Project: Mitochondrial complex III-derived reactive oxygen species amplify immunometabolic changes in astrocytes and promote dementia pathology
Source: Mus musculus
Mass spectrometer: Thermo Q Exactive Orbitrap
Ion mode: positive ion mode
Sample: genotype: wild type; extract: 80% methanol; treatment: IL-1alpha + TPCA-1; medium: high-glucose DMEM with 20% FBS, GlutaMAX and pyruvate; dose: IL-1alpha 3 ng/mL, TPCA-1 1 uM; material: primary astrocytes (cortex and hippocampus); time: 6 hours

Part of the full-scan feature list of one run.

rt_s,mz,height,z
573,427.054,3.8e4,-
573,367.033,3.1e4,-
573,188.091,2.9e4,-
574,129.066,1.1e5,-
574,225.021,8.6e4,-
574,276.144,8.1e4,-
574,326.056,4.0e4,-
574,390.036,3.7e4,-
574,786.163,3.6e4,-
574,230.186,3.2e4,-
574,134.117,3.2e4,-
574,368.085,3.0e4,-
575,285.042,4.1e5,1
575,148.097,4.1e5,1
575,247.140,2.9e5,1
575,233.063,1.2e5,-
575,174.087,5.3e4,-
575,260.171,3.8e4,-
575,165.001,3.2e4,-
577,188.035,1.6e5,-
577,116.107,7.6e4,-
577,393.117,2.9e4,-
577,401.214,2.9e4,-
578,342.043,1.1e5,-
578,266.035,5.7e4,-
578,261.121,4.2e4,-
579,203.040,1.6e5,-
579,323.082,1.4e5,1
579,301.016,1.2e5,-
579,481.080,1.0e5,-
579,443.124,9.8e4,1
579,322.999,5.2e4,-
579,143.018,3.7e4,-
579,398.993,3.1e4,-
580,304.087,3.2e5,1
580,390.105,1.9e5,-
580,383.103,1.9e5,1
580,293.071,1.8e5,2
580,344.133,1.7e5,-
580,198.089,1.1e5,-
580,216.066,1.0e5,-
580,280.043,8.8e4,-
580,223.553,7.4e4,-
580,194.084,6.2e4,-
580,212.568,5.8e4,-
580,231.145,5.3e4,-
580,294.070,5.3e4,-
580,219.026,5.1e4,-
580,388.057,5.1e4,-
580,419.079,4.4e4,-
580,344.100,4.1e4,-
580,185.114,2.9e4,-
582,276.191,3.4e5,1
582,156.077,3.0e5,-
582,250.050,2.5e5,-
582,175.119,2.3e5,-
582,406.131,2.2e5,-
582,307.025,2.0e5,-
582,190.107,1.9e5,-
582,335.094,1.7e5,-
582,241.559,1.4e5,2
582,147.113,1.3e5,-
582,244.066,1.1e5,-
582,383.115,1.1e5,-
582,222.565,9.0e4,-
582,496.118,8.7e4,-
582,233.082,8.2e4,-
582,393.297,7.9e4,-
582,147.022,7.9e4,-
582,354.128,7.7e4,-
582,384.083,7.6e4,-
582,332.590,7.1e4,-
582,239.138,7.0e4,-
582,782.566,5.6e4,-
582,84.057,5.6e4,-
582,142.086,4.9e4,-
582,231.582,4.9e4,-
582,484.114,4.6e4,-
582,369.224,4.6e4,-
582,270.119,4.4e4,-
582,169.133,3.7e4,-
582,786.598,3.5e4,-
583,146.165,4.0e5,-
583,202.180,3.0e5,-
583,180.086,2.8e5,-
583,154.044,2.4e5,-
583,194.117,2.3e5,-
583,181.570,2.3e5,-
583,262.072,1.9e5,2
583,648.204,1.6e5,-
583,446.158,1.6e5,-
583,251.088,1.6e5,-
583,362.101,1.5e5,-
583,213.098,1.4e5,-
583,332.145,1.2e5,-
583,281.078,1.2e5,-
583,343.074,1.2e5,-
583,205.118,1.2e5,-
583,467.144,1.1e5,-
583,734.567,1.1e5,-
583,264.118,1.0e5,-
583,558.119,1.0e5,-
583,231.573,9.7e4,-
583,168.052,6.4e4,-
583,71.072,6.4e4,-
583,214.090,5.1e4,-
583,316.055,5.1e4,-
583,145.049,4.8e4,-
583,788.614,4.7e4,-
583,248.169,4.4e4,-
584,408.630,4.0e5,1
584,362.083,3.8e5,-
584,426.625,3.1e5,2
584,440.134,2.6e5,2
584,555.175,2.4e5,2
584,520.163,2.2e5,-
584,331.591,2.1e5,-
584,70.021,2.1e5,-
584,329.067,2.0e5,-
584,219.133,2.0e5,-
584,350.101,2.0e5,-
584,568.685,1.7e5,-
584,573.158,1.7e5,-
584,600.177,1.6e5,-
584,158.165,1.6e5,-
584,300.592,1.4e5,-
584,286.139,1.3e5,-
584,427.624,1.3e5,-
584,378.056,1.2e5,-
584,830.259,1.0e5,-
584,370.111,9.7e4,-
584,587.172,9.4e4,-
584,621.222,8.4e4,-
584,358.790,8.2e4,-
584,140.068,7.4e4,-
584,378.067,6.3e4,-
584,374.638,5.1e4,-
584,241.129,5.0e4,-
584,178.122,4.0e4,-
585,457.624,2.2e5,-
585,503.188,1.3e5,-
585,502.661,1.0e5,-
585,237.196,7.3e4,-
586,597.202,1.9e5,-
586,474.164,1.2e5,-
588,98.071,2.8e5,-
588,586.174,2.1e5,-
588,98.983,1.5e5,-
588,469.197,1.1e5,-
589,72.748,3.5e5,-
589,586.176,3.0e5,2
589,530.190,2.6e5,2
589,697.235,1.9e5,-
589,620.221,1.8e5,2
589,659.242,1.8e5,-
589,361.209,1.8e5,-
589,72.804,1.8e5,-
589,631.741,1.5e5,-
589,72.747,1.5e5,-
589,399.647,1.4e5,-
589,683.727,1.3e5,1
589,541.186,1.2e5,-
589,72.803,5.6e4,-
589,204.086,4.6e4,-
589,199.180,3.9e4,-
590,794.797,3.6e5,-
590,486.220,2.5e5,-
590,409.131,1.9e5,-
590,714.726,1.8e5,2
590,88.254,1.3e5,-
590,569.186,1.3e5,2
590,545.180,1.2e5,-
590,277.083,1.1e5,-
590,843.277,1.1e5,-
590,810.269,1.1e5,-
590,375.188,1.0e5,-
590,925.344,6.1e4,-
590,131.547,5.6e4,-
590,91.806,2.9e4,-
591,114.055,1.8e5,-
591,458.125,1.2e5,-
591,166.026,5.2e4,-
592,911.849,2.7e5,1
592,408.642,2.3e5,-
592,922.846,2.3e5,2
592,591.731,2.1e5,2
592,86.060,2.0e5,-
592,98.983,1.8e5,-
592,658.740,1.7e5,-
592,71.072,1.6e5,-
592,523.198,1.4e5,-
592,531.190,1.0e5,-
592,221.011,5.8e4,-
592,475.168,3.4e4,-
594,284.106,3.9e5,-
594,86.096,1.7e5,-
594,115.050,1.5e5,-
594,89.060,1.0e5,-
594,166.062,4.6e4,-
594,111.044,3.5e4,-
